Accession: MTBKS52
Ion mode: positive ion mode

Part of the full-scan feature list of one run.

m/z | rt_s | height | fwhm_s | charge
184.058 | 126 | 3.2e1 | 5 | -
171.027 | 127 | 4.4e1 | 3 | -
241.148 | 128 | 3.8e1 | 3 | -
153.014 | 128 | 2.2e1 | 5 | -
113.962 | 130 | 3.6e1 | 8 | -
478.102 | 130 | 4.9e1 | 3 | -
123.045 | 130 | 2.3e1 | 4 | -
145.043 | 131 | 1.7e1 | 7 | -
143.030 | 131 | 1.5e1 | 3 | -
221.087 | 132 | 2.7e1 | 4 | -
569.136 | 132 | 2.3e1 | 2 | -
186.955 | 133 | 2.3e1 | 5 | -
130.963 | 133 | 4.4e1 | 15 | -
128.949 | 133 | 3.6e1 | 22 | -
153.041 | 134 | 1.5e1 | 3 | -
269.112 | 134 | 3.3e1 | 4 | -
177.099 | 135 | 3.5e1 | 3 | -
114.970 | 135 | 1.4e1 | 7 | -
151.096 | 136 | 2.4e1 | 4 | -
307.057 | 136 | 1.6e1 | 5 | -
203.134 | 136 | 7.3e1 | 3 | -
489.231 | 136 | 6.8e1 | 2 | -
323.053 | 136 | 2.3e1 | 4 | -
209.042 | 136 | 2.1e1 | 4 | -
191.074 | 136 | 1.6e1 | 5 | -
335.129 | 137 | 5.8e1 | 4 | -
239.101 | 137 | 1.4e1 | 5 | -
113.963 | 138 | 4.6e1 | 10 | -
109.024 | 139 | 1.9e1 | 4 | -
189.118 | 140 | 4.4e1 | 4 | -
283.127 | 140 | 6.8e1 | 3 | -
286.133 | 141 | 4.9e1 | 2 | -
141.955 | 141 | 4.3e1 | 20 | -
186.951 | 141 | 2.4e1 | 9 | -
179.047 | 143 | 4.7e1 | 3 | -
350.093 | 144 | 3.7e1 | 4 | -
162.015 | 144 | 2.1e1 | 7 | -
130.965 | 145 | 4.8e1 | 11 | -
535.118 | 145 | 3.1e1 | 3 | -
314.167 | 145 | 1.7e1 | 4 | -
121.084 | 146 | 2.4e1 | 4 | -
158.958 | 146 | 7.5e1 | 32 | 1
130.962 | 146 | 3.9e1 | 4 | -
141.954 | 146 | 3.6e1 | 9 | 1
138.051 | 147 | 2.0e1 | 4 | -
111.019 | 148 | 1.6e1 | 7 | -
116.064 | 148 | 1.4e1 | 2 | -
141.958 | 149 | 3.0e1 | 6 | -
443.141 | 149 | 3.6e1 | 3 | -
279.090 | 151 | 3.3e1 | 3 | -
219.962 | 151 | 2.5e1 | 3 | -
189.956 | 151 | 1.9e1 | 3 | -
128.953 | 151 | 3.1e1 | 5 | -
322.199 | 153 | 2.5e1 | 3 | -
103.051 | 153 | 7.9e1 | 3 | -
149.056 | 153 | 7.8e1 | 3 | -
107.046 | 153 | 3.9e1 | 3 | -
166.459 | 153 | 2.4e1 | 2 | -
746.359 | 154 | 1.5e1 | 3 | -
171.024 | 154 | 1.6e1 | 3 | -
398.136 | 155 | 4.2e1 | 3 | -
395.121 | 155 | 3.1e1 | 3 | -
137.057 | 155 | 7.3e1 | 3 | -
434.149 | 155 | 5.2e1 | 9 | -
186.954 | 155 | 2.7e1 | 7 | -
195.114 | 155 | 2.5e1 | 3 | -
311.115 | 156 | 7.0e1 | 3 | -
745.363 | 156 | 4.0e1 | 6 | -
130.965 | 157 | 4.3e1 | 5 | -
206.037 | 157 | 2.6e1 | 3 | -
215.136 | 158 | 1.5e1 | 6 | -
169.044 | 158 | 4.4e1 | 3 | -
317.181 | 158 | 2.2e1 | 5 | -
155.031 | 159 | 7.7e1 | 4 | -
137.021 | 159 | 4.2e1 | 3 | -
369.991 | 159 | 8.2e1 | 4 | -
261.038 | 159 | 6.5e1 | 4 | -
203.135 | 160 | 6.7e1 | 2 | -
165.052 | 160 | 4.9e1 | 3 | -
195.121 | 160 | 3.8e1 | 4 | -
123.039 | 160 | 3.6e1 | 4 | -
302.156 | 160 | 1.4e1 | 4 | -
171.059 | 161 | 2.6e1 | 4 | -
114.968 | 161 | 1.6e1 | 3 | -
202.104 | 162 | 6.0e1 | 4 | -
130.961 | 162 | 3.4e1 | 3 | -
158.079 | 163 | 2.1e1 | 2 | -
158.959 | 163 | 7.1e1 | 14 | -
186.955 | 163 | 2.1e1 | 3 | -
128.950 | 164 | 4.7e1 | 15 | -
173.125 | 164 | 4.2e1 | 3 | -
157.997 | 164 | 1.4e1 | 4 | -
158.080 | 165 | 3.4e1 | 5 | -
171.027 | 165 | 1.9e1 | 4 | -
113.961 | 166 | 4.6e1 | 18 | -
330.993 | 167 | 4.2e1 | 2 | -
322.198 | 168 | 3.6e1 | 3 | -
130.964 | 168 | 4.2e1 | 7 | -
128.947 | 170 | 3.4e1 | 9 | -
158.957 | 171 | 7.7e1 | 19 | -
330.994 | 171 | 2.3e1 | 2 | -
254.081 | 171 | 1.8e1 | 3 | -
220.054 | 171 | 1.6e1 | 5 | -
189.119 | 173 | 4.0e1 | 4 | -
816.379 | 173 | 1.9e1 | 5 | -
141.956 | 173 | 2.7e1 | 5 | -
470.121 | 176 | 1.5e1 | 4 | -
350.058 | 176 | 5.8e1 | 3 | -
135.099 | 176 | 5.4e1 | 4 | -
229.154 | 177 | 3.7e1 | 5 | -
320.124 | 177 | 2.3e1 | 3 | -
335.102 | 177 | 6.3e1 | 4 | -
186.951 | 177 | 2.2e1 | 19 | -
130.964 | 178 | 4.1e1 | 21 | -
141.958 | 178 | 3.5e1 | 7 | -
158.001 | 178 | 1.6e1 | 8 | -
128.949 | 181 | 4.0e1 | 18 | -
450.143 | 182 | 2.7e1 | 4 | -
141.956 | 185 | 3.6e1 | 26 | -
197.995 | 185 | 2.2e1 | 2 | -
115.961 | 185 | 1.3e1 | 3 | -
231.167 | 185 | 7.0e1 | 3 | -
157.999 | 186 | 1.8e1 | 11 | -
229.149 | 186 | 7.8e1 | 4 | -
265.150 | 188 | 8.6e1 | 2 | -
157.084 | 188 | 2.5e1 | 3 | -
145.927 | 188 | 1.4e1 | 5 | -
111.016 | 189 | 1.8e1 | 4 | -
190.073 | 192 | 4.9e1 | 3 | -
146.058 | 192 | 6.0e1 | 4 | -
303.142 | 192 | 4.3e1 | 3 | -
159.085 | 192 | 3.4e1 | 3 | -
111.013 | 193 | 1.5e1 | 3 | -
406.130 | 194 | 6.8e1 | 4 | -
411.081 | 194 | 5.1e1 | 3 | -
743.183 | 195 | 3.5e1 | 5 | -
727.190 | 197 | 7.0e1 | 3 | -
623.099 | 197 | 1.7e1 | 4 | -
332.187 | 197 | 1.5e1 | 4 | -
339.089 | 197 | 3.4e1 | 3 | -
420.137 | 198 | 4.6e1 | 8 | -
186.952 | 198 | 2.7e1 | 7 | -
171.061 | 200 | 3.9e1 | 3 | -
169.043 | 200 | 2.8e1 | 3 | -
111.016 | 200 | 2.2e1 | 13 | -
757.200 | 201 | 8.4e1 | 4 | 1
128.950 | 201 | 3.5e1 | 6 | -
731.149 | 201 | 4.5e1 | 3 | -
209.149 | 201 | 3.2e1 | 4 | -
573.242 | 201 | 2.2e1 | 3 | -
916.205 | 202 | 3.7e1 | 3 | -
259.109 | 202 | 2.3e1 | 7 | -
526.182 | 202 | 1.4e1 | 3 | -
581.137 | 203 | 4.4e1 | 6 | -
599.146 | 204 | 8.6e1 | 4 | -
341.130 | 205 | 3.4e1 | 2 | -
186.950 | 205 | 2.9e1 | 9 | -
193.082 | 207 | 2.2e1 | 3 | -
303.142 | 207 | 4.8e1 | 3 | -
128.947 | 207 | 3.3e1 | 2 | -
147.041 | 207 | 2.3e1 | 4 | -
463.147 | 208 | 1.4e1 | 4 | -
693.064 | 208 | 6.8e1 | 3 | -
128.949 | 210 | 3.9e1 | 18 | -
583.155 | 210 | 3.1e1 | 3 | -
279.137 | 210 | 5.3e1 | 3 | -
113.962 | 212 | 4.5e1 | 7 | -
259.097 | 212 | 3.6e1 | 4 | -
457.105 | 213 | 7.5e1 | 4 | -
363.094 | 213 | 4.0e1 | 3 | -
117.088 | 213 | 6.1e1 | 2 | -
163.093 | 213 | 5.0e1 | 3 | -
127.070 | 213 | 4.9e1 | 3 | -
342.171 | 213 | 3.6e1 | 2 | -
263.132 | 213 | 2.1e1 | 4 | -
279.134 | 214 | 8.2e1 | 3 | -
144.082 | 215 | 1.7e1 | 3 | -
607.594 | 216 | 7.0e1 | 3 | -
694.077 | 216 | 4.2e1 | 5 | -
635.055 | 216 | 3.8e1 | 4 | -
681.059 | 216 | 3.6e1 | 4 | -
619.092 | 216 | 2.6e1 | 4 | -
675.065 | 216 | 1.9e1 | 3 | 1
564.127 | 217 | 7.4e1 | 3 | -
1183.274 | 217 | 4.6e1 | 4 | -
1217.194 | 217 | 3.6e1 | 3 | -
614.136 | 217 | 5.4e1 | 4 | -
436.161 | 217 | 5.3e1 | 10 | -
727.194 | 219 | 6.8e1 | 4 | -
113.962 | 220 | 4.9e1 | 11 | -
111.017 | 220 | 2.2e1 | 15 | -
565.143 | 221 | 2.5e1 | 6 | -
158.002 | 221 | 1.7e1 | 2 | -
147.041 | 221 | 5.0e1 | 3 | -
479.078 | 221 | 3.6e1 | 3 | -
221.071 | 221 | 2.3e1 | 5 | -
457.101 | 222 | 1.7e1 | 4 | -
652.136 | 222 | 1.5e1 | 2 | -
773.188 | 223 | 7.5e1 | 4 | 1
402.159 | 223 | 4.5e1 | 3 | -
